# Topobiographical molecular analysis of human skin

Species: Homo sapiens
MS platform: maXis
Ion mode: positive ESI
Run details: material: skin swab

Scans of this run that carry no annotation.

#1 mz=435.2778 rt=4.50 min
ms2 <- data.frame(mzs = c(106.959, 131.055, 145.100, 152.054, 245.150, 265.139, 277.198, 293.007, 317.208, 329.173, 349.191, 398.270, 417.234, 433.256),
  intensities = c(298, 373, 373, 343, 417, 313, 328, 313, 313, 313, 388, 313, 313, 999))

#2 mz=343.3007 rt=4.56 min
ms2 <- data.frame(mzs = c(91.053, 97.063, 105.033, 107.050, 127.075, 163.075, 173.096, 174.098, 188.010, 191.136, 240.233, 241.235, 291.199, 326.236),
  intensities = c(78, 45, 89, 45, 54, 132, 109, 47, 49, 47, 999, 183, 49, 47))

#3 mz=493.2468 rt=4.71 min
ms2 <- data.frame(mzs = c(107.087, 161.038, 165.088, 180.947, 181.056, 229.140, 277.181, 291.190, 305.192, 328.143, 370.055, 379.996, 437.200, 493.241),
  intensities = c(149, 78, 82, 78, 82, 78, 141, 82, 90, 86, 82, 82, 90, 999))

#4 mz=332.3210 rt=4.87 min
ms2 <- data.frame(mzs = c(105.031, 121.102, 149.059, 150.060, 155.105, 224.097, 231.212, 248.082, 250.194, 251.100, 251.222, 270.274, 283.094, 315.218),
  intensities = c(268, 292, 999, 451, 463, 317, 280, 280, 341, 317, 280, 390, 305, 463))

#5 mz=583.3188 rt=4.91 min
ms2 <- data.frame(mzs = c(153.091, 171.101, 191.124, 194.092, 224.151, 247.062, 255.086, 267.161, 280.158, 291.200, 343.218, 436.190, 463.696, 569.305),
  intensities = c(785, 963, 892, 892, 821, 785, 785, 927, 821, 856, 892, 856, 927, 999))

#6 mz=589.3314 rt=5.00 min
ms2 <- data.frame(mzs = c(125.094, 213.113, 227.129, 245.137, 383.205, 397.220, 401.215, 402.217, 415.234, 416.240, 553.298, 554.311, 571.312, 572.314),
  intensities = c(188, 350, 623, 214, 933, 269, 999, 195, 903, 251, 634, 251, 568, 398))

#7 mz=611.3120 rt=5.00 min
ms2 <- data.frame(mzs = c(109.100, 111.048, 139.085, 174.097, 199.059, 209.117, 213.102, 232.142, 267.154, 325.196, 335.127, 453.186, 579.377, 609.308),
  intensities = c(547, 666, 595, 666, 547, 618, 547, 571, 999, 547, 618, 785, 618, 690))

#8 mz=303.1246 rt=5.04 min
ms2 <- data.frame(mzs = c(109.065, 137.978, 171.101, 173.062, 179.154, 205.195, 214.089, 230.140, 251.119, 265.209, 270.035, 280.148, 285.252, 303.122),
  intensities = c(78, 62, 62, 94, 65, 71, 71, 65, 88, 71, 71, 65, 68, 999))

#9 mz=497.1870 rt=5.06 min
ms2 <- data.frame(mzs = c(109.066, 137.130, 151.068, 167.114, 181.123, 261.113, 294.223, 329.224, 385.800, 408.227, 441.323, 477.320, 495.263, 495.313),
  intensities = c(638, 610, 694, 777, 610, 666, 694, 694, 694, 638, 777, 999, 861, 721))

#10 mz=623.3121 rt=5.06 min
ms2 <- data.frame(mzs = c(98.105, 149.098, 163.111, 189.127, 209.074, 227.122, 329.967, 371.935, 383.180, 447.183, 585.324, 620.384, 621.325, 623.308),
  intensities = c(106, 87, 126, 102, 130, 161, 90, 94, 90, 106, 106, 90, 98, 999))

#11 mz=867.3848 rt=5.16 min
ms2 <- data.frame(mzs = c(119.087, 223.078, 285.145, 322.195, 347.041, 437.192, 451.301, 453.168, 454.168, 455.174, 456.180, 695.872, 701.816, 865.485),
  intensities = c(37, 46, 40, 37, 36, 96, 39, 999, 336, 126, 55, 40, 34, 43))

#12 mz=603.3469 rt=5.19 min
ms2 <- data.frame(mzs = c(97.101, 125.096, 227.128, 228.131, 397.223, 398.228, 415.233, 416.234, 549.303, 567.316, 568.321, 585.326, 586.327, 587.330),
  intensities = c(70, 152, 592, 75, 451, 129, 999, 310, 102, 338, 146, 364, 126, 57))

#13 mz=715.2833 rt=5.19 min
ms2 <- data.frame(mzs = c(97.106, 117.037, 119.085, 137.056, 145.029, 161.094, 177.054, 178.058, 205.046, 247.063, 295.126, 327.164, 521.222, 522.222),
  intensities = c(107, 178, 119, 101, 600, 125, 999, 125, 155, 122, 104, 253, 101, 101))

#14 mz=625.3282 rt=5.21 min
ms2 <- data.frame(mzs = c(107.081, 125.099, 145.107, 186.140, 187.006, 234.115, 243.032, 285.242, 309.161, 335.221, 465.671, 469.735, 495.112, 625.320),
  intensities = c(74, 83, 99, 83, 96, 70, 70, 74, 70, 70, 80, 70, 83, 999))

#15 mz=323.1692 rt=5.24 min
ms2 <- data.frame(mzs = c(107.051, 151.075, 176.083, 177.090, 185.095, 203.109, 217.121, 229.095, 259.165, 281.118, 285.282, 295.162, 321.110, 321.202),
  intensities = c(109, 144, 359, 230, 128, 102, 115, 99, 93, 102, 310, 102, 554, 999))

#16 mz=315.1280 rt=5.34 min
ms2 <- data.frame(mzs = c(105.033, 106.040, 106.085, 109.106, 135.116, 139.074, 149.060, 150.064, 163.073, 177.082, 188.128, 221.113, 245.231, 256.132),
  intensities = c(285, 81, 44, 29, 25, 24, 999, 172, 24, 25, 24, 24, 25, 30))

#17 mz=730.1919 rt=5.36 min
ms2 <- data.frame(mzs = c(105.034, 149.059, 150.064, 179.002, 197.013, 214.142, 215.022, 313.034, 347.223, 413.268, 416.065, 434.076, 435.076, 443.177),
  intensities = c(124, 294, 145, 178, 105, 91, 153, 91, 116, 189, 643, 999, 414, 102))

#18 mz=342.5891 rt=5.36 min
ms2 <- data.frame(mzs = c(105.034, 106.036, 126.983, 149.059, 150.064, 163.075, 220.989, 239.001, 265.015, 266.016, 267.016, 269.014, 283.029, 340.112),
  intensities = c(932, 398, 144, 999, 120, 186, 215, 172, 155, 123, 225, 158, 320, 281))

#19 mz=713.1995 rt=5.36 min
ms2 <- data.frame(mzs = c(149.059, 150.067, 160.992, 168.080, 179.000, 209.052, 261.039, 358.226, 399.075, 400.082, 401.075, 417.086, 418.101, 419.088),
  intensities = c(417, 122, 146, 93, 93, 93, 129, 99, 999, 261, 169, 460, 136, 93))

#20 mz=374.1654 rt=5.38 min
ms2 <- data.frame(mzs = c(105.034, 107.037, 123.124, 147.123, 149.060, 150.063, 183.025, 227.125, 255.070, 261.148, 285.165, 287.702, 313.015, 315.113),
  intensities = c(216, 29, 35, 29, 999, 106, 26, 26, 33, 31, 33, 26, 30, 29))

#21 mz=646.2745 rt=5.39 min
ms2 <- data.frame(mzs = c(105.033, 106.035, 109.101, 149.059, 150.063, 207.133, 240.278, 315.123, 316.126, 332.147, 333.154, 337.003, 337.105, 492.166),
  intensities = c(133, 18, 19, 385, 76, 21, 18, 212, 27, 66, 20, 21, 999, 18))

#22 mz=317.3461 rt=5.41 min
ms2 <- data.frame(mzs = c(105.033, 106.036, 141.166, 149.060, 149.136, 150.062, 151.063, 155.107, 165.167, 188.057, 224.097, 239.115, 239.247, 297.068),
  intensities = c(167, 33, 27, 999, 29, 210, 27, 27, 28, 29, 25, 34, 32, 29))

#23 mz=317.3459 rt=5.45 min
ms2 <- data.frame(mzs = c(105.034, 105.069, 133.099, 149.060, 150.064, 151.149, 155.104, 161.094, 165.088, 223.054, 245.232, 263.232, 281.248, 282.250),
  intensities = c(188, 65, 97, 999, 201, 92, 99, 68, 78, 68, 78, 125, 160, 128))

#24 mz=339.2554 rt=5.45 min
ms2 <- data.frame(mzs = c(111.961, 139.149, 169.092, 169.167, 191.104, 213.081, 238.098, 247.122, 258.108, 293.213, 315.150, 337.104, 337.200, 337.234),
  intensities = c(34, 34, 37, 46, 46, 74, 34, 36, 34, 36, 34, 999, 61, 49))

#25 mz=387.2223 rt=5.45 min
ms2 <- data.frame(mzs = c(107.048, 117.072, 135.080, 143.086, 145.064, 145.101, 147.078, 173.097, 191.107, 192.110, 201.146, 237.149, 245.139, 371.189),
  intensities = c(172, 107, 133, 91, 148, 127, 138, 180, 999, 192, 97, 564, 113, 87))

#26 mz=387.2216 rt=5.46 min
ms2 <- data.frame(mzs = c(103.074, 135.080, 147.079, 161.093, 173.096, 191.107, 192.110, 193.110, 201.148, 237.149, 238.153, 352.250, 369.197, 385.201),
  intensities = c(57, 81, 68, 56, 194, 999, 210, 103, 62, 713, 54, 52, 78, 76))

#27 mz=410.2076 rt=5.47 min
ms2 <- data.frame(mzs = c(105.031, 123.082, 142.081, 145.107, 155.985, 195.137, 213.110, 231.179, 233.182, 235.169, 259.201, 373.226, 376.269, 385.181),
  intensities = c(999, 677, 902, 709, 709, 742, 774, 774, 709, 838, 709, 709, 806, 742))

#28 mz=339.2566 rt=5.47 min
ms2 <- data.frame(mzs = c(95.975, 141.956, 189.166, 229.116, 233.161, 283.101, 289.148, 293.128, 305.200, 319.233, 324.673, 328.835, 337.105, 337.161),
  intensities = c(51, 78, 44, 48, 48, 51, 48, 48, 51, 48, 46, 48, 999, 46))

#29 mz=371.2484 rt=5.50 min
ms2 <- data.frame(mzs = c(107.090, 111.082, 125.098, 127.112, 143.109, 149.062, 171.101, 189.114, 199.126, 227.095, 227.127, 228.123, 310.141, 313.187),
  intensities = c(293, 153, 360, 387, 153, 213, 999, 373, 180, 167, 633, 160, 186, 167))

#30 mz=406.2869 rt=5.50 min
ms2 <- data.frame(mzs = c(139.104, 141.090, 201.147, 213.125, 227.129, 228.129, 245.136, 250.119, 266.061, 371.244, 372.244, 380.713, 404.248, 404.276),
  intensities = c(76, 86, 312, 144, 450, 144, 237, 82, 79, 999, 165, 79, 86, 89))

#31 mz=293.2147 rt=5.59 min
ms2 <- data.frame(mzs = c(91.051, 133.097, 149.097, 151.113, 151.144, 175.008, 179.098, 205.123, 223.131, 229.990, 251.135, 258.201, 275.204, 277.228),
  intensities = c(398, 213, 223, 621, 281, 242, 213, 223, 475, 213, 213, 340, 999, 252))

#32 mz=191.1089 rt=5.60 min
ms2 <- data.frame(mzs = c(103.018, 106.069, 115.056, 128.059, 129.071, 131.052, 135.080, 145.098, 147.080, 157.069, 165.060, 173.096, 189.075, 191.107),
  intensities = c(53, 55, 74, 58, 55, 71, 253, 63, 95, 79, 140, 82, 63, 999))

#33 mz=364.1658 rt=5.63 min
ms2 <- data.frame(mzs = c(139.078, 165.093, 171.101, 201.126, 222.143, 243.117, 267.204, 288.121, 319.254, 325.118, 327.250, 328.136, 341.159, 349.283),
  intensities = c(581, 557, 604, 581, 534, 488, 511, 673, 488, 999, 557, 534, 581, 534))

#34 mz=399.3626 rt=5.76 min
ms2 <- data.frame(mzs = c(117.076, 127.079, 135.085, 209.117, 210.123, 213.032, 251.160, 278.129, 296.295, 297.297, 319.137, 324.666, 381.714, 399.363),
  intensities = c(80, 93, 83, 123, 93, 83, 73, 80, 999, 103, 83, 83, 100, 136))

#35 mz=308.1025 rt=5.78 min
ms2 <- data.frame(mzs = c(123.042, 125.098, 133.109, 153.091, 163.075, 165.091, 171.096, 179.109, 219.140, 245.188, 263.201, 273.190, 291.196, 292.196),
  intensities = c(117, 111, 79, 219, 207, 283, 93, 120, 126, 93, 166, 105, 999, 280))

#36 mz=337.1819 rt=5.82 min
ms2 <- data.frame(mzs = c(171.104, 257.980, 317.247, 335.179, 335.226),
  intensities = c(856, 678, 678, 500, 999))

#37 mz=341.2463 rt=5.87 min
ms2 <- data.frame(mzs = c(105.033, 138.090, 151.115, 153.064, 163.075, 164.077, 167.114, 211.199, 233.148, 243.038, 254.131, 320.129, 323.199, 339.245),
  intensities = c(268, 999, 131, 143, 399, 194, 137, 131, 126, 126, 137, 126, 148, 166))

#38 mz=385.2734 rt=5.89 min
ms2 <- data.frame(mzs = c(109.102, 123.124, 138.999, 142.092, 155.105, 174.131, 182.117, 209.156, 233.169, 260.300, 331.182, 335.294, 342.195, 358.203),
  intensities = c(333, 412, 380, 349, 349, 380, 999, 333, 333, 365, 365, 333, 380, 412))

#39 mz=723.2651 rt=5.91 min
ms2 <- data.frame(mzs = c(105.029, 129.093, 163.075, 187.109, 209.084, 238.114, 381.112, 382.115, 385.266, 399.207, 444.266, 542.323, 708.425, 721.450),
  intensities = c(62, 59, 95, 59, 70, 104, 999, 278, 320, 79, 62, 62, 65, 98))

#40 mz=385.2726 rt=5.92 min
ms2 <- data.frame(mzs = c(105.070, 121.105, 135.114, 138.088, 145.097, 153.083, 196.097, 197.097, 209.147, 246.088, 247.112, 281.161, 289.249, 385.267),
  intensities = c(35, 40, 39, 245, 39, 39, 307, 90, 37, 39, 51, 48, 43, 999))

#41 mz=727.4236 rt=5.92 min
ms2 <- data.frame(mzs = c(184.994, 189.130, 196.092, 207.105, 233.121, 245.119, 381.111, 382.115, 385.266, 386.269, 387.273, 401.108, 689.424, 727.427),
  intensities = c(84, 58, 171, 63, 60, 66, 121, 116, 999, 271, 97, 66, 92, 145))

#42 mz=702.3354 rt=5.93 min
ms2 <- data.frame(mzs = c(97.098, 105.033, 163.076, 164.076, 189.124, 213.087, 253.187, 278.082, 343.154, 363.221, 365.136, 385.268, 549.397, 700.168),
  intensities = c(30, 111, 215, 50, 29, 30, 29, 31, 180, 31, 999, 42, 34, 30))

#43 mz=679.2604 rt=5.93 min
ms2 <- data.frame(mzs = c(125.068, 163.077, 251.167, 261.164, 315.203, 334.214, 337.104, 338.109, 365.135, 366.138, 367.137, 515.305, 677.402, 677.466),
  intensities = c(97, 86, 123, 78, 78, 82, 999, 287, 503, 119, 127, 86, 86, 112))

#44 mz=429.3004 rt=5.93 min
ms2 <- data.frame(mzs = c(141.090, 145.100, 167.112, 177.042, 197.011, 241.065, 254.105, 275.199, 328.708, 335.105, 383.154, 399.112, 403.160, 427.108),
  intensities = c(638, 610, 527, 694, 555, 527, 527, 555, 555, 527, 527, 805, 610, 999))

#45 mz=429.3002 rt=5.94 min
ms2 <- data.frame(mzs = c(83.104, 181.091, 182.116, 196.094, 206.207, 272.229, 279.204, 279.244, 303.199, 308.668, 318.062, 339.065, 357.233, 401.160),
  intensities = c(256, 256, 999, 816, 280, 292, 280, 256, 292, 256, 256, 280, 256, 280))

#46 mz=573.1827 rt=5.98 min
ms2 <- data.frame(mzs = c(95.027, 123.113, 177.108, 183.114, 221.140, 261.114, 278.192, 337.092, 365.144, 387.231, 399.236, 535.318, 571.344, 573.175),
  intensities = c(55, 55, 77, 51, 47, 49, 51, 63, 79, 49, 63, 79, 69, 999))

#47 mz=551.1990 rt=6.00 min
ms2 <- data.frame(mzs = c(105.033, 149.059, 150.064, 170.065, 191.106, 193.087, 194.090, 341.106, 385.124, 440.140, 527.001, 529.002, 548.378, 549.303),
  intensities = c(200, 999, 95, 77, 77, 732, 129, 157, 101, 80, 141, 129, 98, 114))

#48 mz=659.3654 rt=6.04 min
ms2 <- data.frame(mzs = c(99.085, 105.034, 123.080, 148.082, 148.121, 227.167, 264.119, 317.210, 365.135, 366.139, 484.762, 488.209, 657.331, 657.363),
  intensities = c(90, 80, 97, 80, 87, 80, 80, 117, 999, 444, 80, 80, 94, 127))

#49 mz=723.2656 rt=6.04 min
ms2 <- data.frame(mzs = c(137.104, 151.110, 209.138, 227.125, 316.907, 367.215, 373.240, 381.110, 382.113, 383.110, 414.081, 485.204, 542.740, 551.263),
  intensities = c(37, 41, 35, 41, 43, 35, 34, 999, 328, 149, 37, 35, 38, 35))

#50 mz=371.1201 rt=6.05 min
ms2 <- data.frame(mzs = c(105.033, 123.117, 163.075, 203.172, 204.962, 212.985, 235.004, 243.085, 254.990, 293.026, 309.094, 368.147, 369.111, 369.155),
  intensities = c(703, 133, 999, 111, 102, 111, 168, 111, 111, 137, 172, 106, 115, 168))

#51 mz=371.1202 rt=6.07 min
ms2 <- data.frame(mzs = c(101.062, 105.034, 106.037, 135.077, 158.976, 163.075, 164.076, 216.973, 253.026, 257.012, 283.268, 293.033, 311.094, 368.141),
  intensities = c(59, 630, 134, 82, 63, 999, 177, 59, 57, 63, 77, 84, 125, 134))

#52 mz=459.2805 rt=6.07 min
ms2 <- data.frame(mzs = c(105.033, 107.051, 135.081, 136.087, 163.076, 167.984, 191.107, 192.109, 233.103, 235.136, 253.147, 309.204, 323.165, 338.039),
  intensities = c(194, 209, 245, 85, 247, 95, 999, 110, 70, 99, 169, 188, 146, 141))

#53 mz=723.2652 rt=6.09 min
ms2 <- data.frame(mzs = c(219.211, 263.134, 293.215, 338.985, 365.135, 366.126, 379.149, 380.973, 381.112, 382.111, 383.113, 384.112, 535.341, 554.742),
  intensities = c(38, 38, 35, 41, 52, 35, 44, 36, 999, 296, 135, 41, 52, 41))

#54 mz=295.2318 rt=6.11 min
ms2 <- data.frame(mzs = c(107.087, 109.102, 119.087, 121.101, 133.101, 151.111, 190.129, 231.210, 232.211, 249.218, 259.204, 277.072, 277.217, 278.217),
  intensities = c(120, 107, 88, 102, 115, 468, 107, 110, 93, 179, 96, 110, 999, 232))

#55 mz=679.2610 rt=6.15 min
ms2 <- data.frame(mzs = c(95.085, 143.093, 161.132, 162.135, 261.042, 280.105, 293.205, 337.107, 337.198, 365.137, 366.139, 367.150, 421.260, 677.482),
  intensities = c(65, 62, 65, 62, 62, 62, 73, 417, 71, 999, 341, 120, 62, 73))

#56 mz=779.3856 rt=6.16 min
ms2 <- data.frame(mzs = c(184.187, 343.171, 345.162, 361.266, 364.200, 365.136, 366.137, 374.886, 405.244, 433.239, 437.236, 504.951, 777.423, 777.476),
  intensities = c(91, 80, 116, 87, 84, 999, 363, 87, 80, 84, 167, 80, 113, 94))

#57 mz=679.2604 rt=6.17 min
ms2 <- data.frame(mzs = c(123.047, 131.087, 209.139, 275.206, 295.234, 321.197, 337.104, 338.110, 365.138, 366.146, 367.128, 381.334, 392.208, 540.270),
  intensities = c(74, 113, 87, 68, 71, 68, 404, 155, 999, 129, 68, 71, 81, 100))

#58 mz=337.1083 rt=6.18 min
ms2 <- data.frame(mzs = c(105.035, 105.076, 137.058, 177.093, 222.084, 285.253, 291.146, 296.055, 321.236, 335.183, 337.105),
  intensities = c(56, 105, 56, 73, 62, 59, 67, 59, 56, 91, 999))

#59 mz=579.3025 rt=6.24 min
ms2 <- data.frame(mzs = c(91.053, 105.070, 109.098, 157.968, 169.024, 232.175, 243.150, 301.140, 302.144, 339.219, 410.218, 577.312, 577.357, 579.309),
  intensities = c(102, 151, 95, 87, 87, 79, 95, 999, 220, 95, 91, 159, 121, 216))

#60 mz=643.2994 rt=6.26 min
ms2 <- data.frame(mzs = c(135.114, 139.112, 157.097, 163.111, 189.160, 200.126, 307.190, 365.135, 366.141, 382.208, 462.366, 483.262, 574.378, 640.425),
  intensities = c(78, 63, 66, 66, 72, 69, 72, 999, 187, 72, 78, 66, 89, 92))

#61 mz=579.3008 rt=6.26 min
ms2 <- data.frame(mzs = c(144.113, 145.102, 149.025, 197.014, 259.205, 277.135, 301.091, 301.142, 302.143, 309.095, 365.154, 379.186, 562.377, 577.353),
  intensities = c(40, 39, 42, 39, 37, 42, 40, 999, 146, 35, 37, 44, 37, 69))

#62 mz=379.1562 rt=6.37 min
ms2 <- data.frame(mzs = c(117.072, 137.048, 165.134, 211.017, 253.877, 260.108, 319.219, 321.899, 327.175, 349.185, 356.201, 363.256, 377.239, 379.152),
  intensities = c(72, 75, 72, 79, 86, 75, 68, 75, 68, 72, 96, 75, 68, 999))

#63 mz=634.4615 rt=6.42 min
ms2 <- data.frame(mzs = c(133.089, 147.085, 163.109, 177.110, 247.205, 291.229, 337.104, 387.234, 446.717, 479.215, 617.425, 618.428, 619.429, 634.456),
  intensities = c(101, 71, 47, 75, 58, 71, 49, 49, 49, 50, 211, 121, 77, 999))

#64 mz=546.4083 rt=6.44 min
ms2 <- data.frame(mzs = c(119.087, 121.067, 133.086, 177.111, 221.141, 245.146, 291.230, 335.257, 403.236, 404.234, 529.373, 530.370, 531.384, 546.401),
  intensities = c(133, 116, 127, 113, 113, 141, 139, 215, 402, 133, 852, 323, 119, 999))

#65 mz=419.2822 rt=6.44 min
ms2 <- data.frame(mzs = c(91.052, 99.053, 163.075, 234.115, 263.231, 289.253, 330.102, 351.187, 357.711, 358.196, 365.366, 395.158, 400.269, 419.277),
  intensities = c(51, 44, 113, 47, 49, 47, 51, 60, 55, 51, 47, 49, 47, 999))

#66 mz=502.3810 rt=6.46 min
ms2 <- data.frame(mzs = c(109.104, 133.086, 177.112, 209.115, 247.200, 291.231, 333.179, 359.206, 360.211, 361.209, 447.331, 485.347, 486.348, 487.347),
  intensities = c(68, 146, 139, 157, 96, 113, 68, 632, 310, 120, 63, 999, 209, 110))

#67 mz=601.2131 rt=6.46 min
ms2 <- data.frame(mzs = c(105.033, 133.089, 150.063, 167.071, 233.078, 243.142, 244.149, 365.132, 549.351, 560.549, 594.914, 598.303, 598.391, 601.204),
  intensities = c(57, 57, 42, 38, 104, 38, 36, 55, 38, 59, 40, 38, 55, 999))

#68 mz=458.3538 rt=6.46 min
ms2 <- data.frame(mzs = c(121.065, 127.148, 133.087, 209.117, 221.139, 227.123, 247.205, 291.233, 315.181, 316.179, 335.251, 441.321, 442.326, 458.351),
  intensities = c(123, 97, 103, 139, 168, 107, 91, 87, 999, 223, 87, 889, 349, 184))

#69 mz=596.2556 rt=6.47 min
ms2 <- data.frame(mzs = c(105.035, 107.089, 149.060, 163.075, 164.076, 193.085, 194.086, 221.117, 309.214, 321.236, 341.103, 399.139, 442.211, 505.425),
  intensities = c(689, 149, 599, 999, 208, 361, 98, 132, 162, 111, 391, 102, 123, 106))

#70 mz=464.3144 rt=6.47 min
ms2 <- data.frame(mzs = c(105.072, 188.103, 196.013, 200.107, 212.154, 263.163, 283.178, 296.157, 301.225, 343.226, 362.215, 377.195, 461.281, 464.308),
  intensities = c(177, 246, 169, 200, 177, 161, 161, 169, 192, 169, 177, 169, 169, 999))

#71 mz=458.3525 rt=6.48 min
ms2 <- data.frame(mzs = c(133.086, 165.091, 177.113, 209.114, 291.240, 292.243, 315.181, 316.187, 439.353, 441.319, 442.325, 443.323, 456.200, 458.350),
  intensities = c(503, 142, 232, 185, 228, 114, 999, 165, 130, 881, 295, 142, 126, 102))

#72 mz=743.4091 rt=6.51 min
ms2 <- data.frame(mzs = c(110.103, 123.082, 125.097, 195.104, 240.109, 245.142, 279.231, 350.197, 409.269, 483.368, 484.370, 485.375, 708.717, 729.534),
  intensities = c(70, 83, 115, 77, 83, 73, 99, 77, 73, 999, 156, 109, 93, 77))

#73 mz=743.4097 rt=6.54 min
ms2 <- data.frame(mzs = c(95.085, 97.101, 125.094, 307.294, 337.098, 483.368, 484.371, 485.375, 579.319, 582.853, 583.866, 718.409, 726.398, 741.436),
  intensities = c(82, 92, 126, 85, 129, 999, 197, 112, 78, 92, 92, 78, 85, 105))

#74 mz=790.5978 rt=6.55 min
ms2 <- data.frame(mzs = c(195.151, 209.133, 222.147, 233.088, 331.150, 445.213, 447.284, 591.359, 648.387, 759.429, 773.567, 774.563, 788.594, 790.587),
  intensities = c(62, 59, 97, 94, 62, 62, 65, 112, 71, 62, 144, 100, 74, 999))

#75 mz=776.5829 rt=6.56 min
ms2 <- data.frame(mzs = c(183.208, 210.123, 223.149, 265.165, 269.252, 298.152, 720.419, 741.754, 759.546, 760.997, 773.566, 773.693, 774.568, 776.573),
  intensities = c(74, 84, 80, 104, 77, 77, 77, 77, 150, 84, 90, 90, 154, 999))

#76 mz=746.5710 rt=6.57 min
ms2 <- data.frame(mzs = c(177.108, 205.098, 293.842, 417.303, 459.271, 483.370, 484.371, 527.590, 612.430, 630.724, 684.813, 729.534, 730.543, 746.562),
  intensities = c(85, 48, 48, 44, 44, 141, 131, 44, 46, 46, 48, 230, 48, 999))

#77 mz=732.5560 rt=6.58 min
ms2 <- data.frame(mzs = c(119.089, 133.085, 149.136, 179.127, 230.153, 231.194, 275.146, 537.325, 674.034, 715.528, 716.521, 717.577, 729.420, 732.546),
  intensities = c(117, 158, 89, 93, 113, 97, 89, 109, 93, 283, 117, 113, 101, 999))

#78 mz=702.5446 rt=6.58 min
ms2 <- data.frame(mzs = c(113.132, 133.086, 135.107, 177.127, 221.137, 271.264, 315.288, 365.132, 475.221, 583.764, 685.514, 686.510, 700.533, 702.536),
  intensities = c(60, 105, 60, 57, 107, 102, 87, 70, 77, 65, 277, 142, 75, 999))

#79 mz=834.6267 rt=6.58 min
ms2 <- data.frame(mzs = c(184.211, 239.105, 398.254, 428.201, 435.485, 449.962, 465.303, 560.172, 704.805, 773.381, 779.853, 817.585, 831.524, 834.617),
  intensities = c(58, 58, 58, 63, 72, 66, 58, 60, 63, 60, 69, 176, 72, 999))

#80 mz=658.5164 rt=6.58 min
ms2 <- data.frame(mzs = c(199.062, 225.137, 227.131, 266.161, 314.790, 447.246, 523.329, 554.474, 611.436, 639.433, 641.479, 642.481, 643.483, 658.509),
  intensities = c(81, 98, 87, 77, 84, 87, 84, 87, 81, 98, 242, 195, 84, 999))

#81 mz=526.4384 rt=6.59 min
ms2 <- data.frame(mzs = c(133.091, 146.091, 177.112, 227.131, 283.175, 298.746, 315.291, 327.199, 507.372, 508.385, 509.405, 510.411, 524.410, 526.432),
  intensities = c(150, 154, 410, 231, 142, 122, 110, 268, 171, 162, 999, 317, 122, 767))

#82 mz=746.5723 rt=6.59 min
ms2 <- data.frame(mzs = c(133.088, 169.074, 177.115, 183.220, 221.139, 232.948, 362.222, 483.371, 485.369, 529.373, 539.378, 541.261, 621.174, 729.545),
  intensities = c(999, 403, 999, 438, 456, 368, 403, 473, 456, 385, 421, 508, 438, 473))

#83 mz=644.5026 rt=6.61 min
ms2 <- data.frame(mzs = c(133.085, 221.142, 257.250, 265.168, 301.280, 354.232, 365.127, 495.387, 583.441, 607.456, 627.466, 628.480, 641.487, 644.494),
  intensities = c(236, 115, 161, 92, 121, 69, 81, 72, 72, 81, 463, 144, 282, 999))

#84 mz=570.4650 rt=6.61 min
ms2 <- data.frame(mzs = c(166.124, 255.162, 265.169, 271.263, 272.262, 315.290, 343.060, 371.232, 451.774, 504.728, 553.432, 554.432, 555.430, 570.459),
  intensities = c(86, 93, 212, 82, 112, 104, 104, 157, 86, 86, 574, 183, 97, 999))

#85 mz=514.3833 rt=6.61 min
ms2 <- data.frame(mzs = c(261.145, 414.767, 417.238, 428.280, 495.397, 498.361, 505.863, 506.365, 506.864, 508.341, 508.847, 509.349, 512.415, 514.376),
  intensities = c(105, 135, 157, 116, 161, 112, 569, 281, 116, 138, 142, 142, 554, 999))

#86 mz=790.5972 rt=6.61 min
ms2 <- data.frame(mzs = c(133.082, 145.062, 183.225, 217.003, 226.150, 227.129, 295.146, 315.288, 431.247, 491.214, 577.346, 773.575, 774.551, 790.588),
  intensities = c(153, 46, 53, 56, 56, 49, 46, 88, 49, 49, 51, 63, 72, 999))

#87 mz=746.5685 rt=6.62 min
ms2 <- data.frame(mzs = c(191.107, 218.155, 221.140, 227.126, 356.175, 547.325, 573.286, 649.446, 687.929, 709.464, 729.534, 730.538, 743.454, 746.563),
  intensities = c(38, 38, 41, 43, 38, 38, 38, 60, 40, 46, 119, 46, 48, 999))

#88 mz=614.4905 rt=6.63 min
ms2 <- data.frame(mzs = c(113.136, 117.094, 133.087, 177.110, 183.211, 258.121, 337.101, 415.252, 416.261, 554.147, 597.457, 598.463, 599.469, 614.485),
  intensities = c(62, 64, 72, 148, 81, 62, 83, 155, 76, 72, 577, 167, 67, 999))

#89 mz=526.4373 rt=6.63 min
ms2 <- data.frame(mzs = c(177.113, 213.115, 221.141, 227.129, 265.166, 315.287, 327.199, 328.197, 337.266, 465.373, 507.364, 509.406, 510.407, 526.431),
  intensities = c(181, 89, 131, 120, 161, 159, 426, 78, 72, 75, 103, 999, 261, 896))

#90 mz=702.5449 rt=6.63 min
ms2 <- data.frame(mzs = c(149.093, 163.076, 177.113, 183.104, 221.140, 245.146, 325.067, 406.334, 445.256, 499.333, 503.315, 685.514, 686.508, 702.536),
  intensities = c(51, 72, 76, 43, 43, 51, 51, 49, 43, 45, 45, 186, 114, 999))

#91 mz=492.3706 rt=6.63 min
ms2 <- data.frame(mzs = c(102.067, 133.087, 177.119, 243.144, 395.223, 483.846, 484.351, 484.849, 486.329, 486.827, 487.335, 489.313, 489.360, 492.366),
  intensities = c(105, 180, 160, 109, 185, 630, 441, 143, 466, 294, 160, 151, 113, 999))
